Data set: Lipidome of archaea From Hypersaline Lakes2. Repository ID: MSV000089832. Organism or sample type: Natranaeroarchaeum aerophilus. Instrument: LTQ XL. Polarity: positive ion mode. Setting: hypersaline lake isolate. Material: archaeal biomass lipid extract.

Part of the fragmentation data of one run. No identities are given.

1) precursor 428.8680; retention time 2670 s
234.965/10000,336.192/1281,338.165/1170,366.041/1067,382.070/1946,383.254/1176,384.070/9087,408.870/1230,411.085/2588,411.933/2634

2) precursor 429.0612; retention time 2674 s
234.975/10000,336.160/1115,338.168/1226,366.130/798,382.014/1654,383.963/9014,384.983/1498,408.835/796,411.036/1965,411.888/2637

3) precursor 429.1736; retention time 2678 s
234.976/10000,336.202/1155,338.159/1311,366.083/816,382.050/1908,383.304/1178,384.001/8081,384.987/1467,410.928/1669,411.773/3127

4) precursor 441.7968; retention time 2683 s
229.971/6572,334.947/1827,352.698/5273,370.874/1787,394.108/1699,405.121/1683,406.159/1976,423.032/6738,424.010/7266,424.972/10000

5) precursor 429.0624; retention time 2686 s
234.960/10000,336.173/1138,338.186/1171,382.028/1466,383.290/1155,384.030/7695,384.990/1418,408.848/1039,411.011/1740,411.821/2798

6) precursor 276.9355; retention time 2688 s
199.148/906,216.977/10000,259.104/1343

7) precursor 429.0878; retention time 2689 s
235.029/10000,336.050/970,338.197/1036,366.046/892,382.034/1527,383.974/7944,385.075/1276,408.826/762,411.028/1538,411.833/2537

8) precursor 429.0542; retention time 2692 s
234.931/10000,336.123/1029,338.159/1215,366.023/938,382.092/1989,384.065/8628,385.133/1257,408.935/981,411.086/2098,411.951/2803

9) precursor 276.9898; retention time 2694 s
199.125/1582,216.976/10000,259.009/1743

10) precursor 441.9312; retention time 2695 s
229.981/4839,334.998/1959,352.652/4253,384.108/2158,396.029/1368,406.430/1899,421.993/1614,422.973/5557,423.968/5107,424.936/10000

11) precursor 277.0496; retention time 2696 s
199.047/1315,217.047/10000,259.009/2189

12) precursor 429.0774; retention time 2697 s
234.957/10000,336.098/1127,338.225/1166,382.016/1660,383.386/1405,384.046/6470,385.000/1158,408.864/826,411.007/1597,411.794/2681
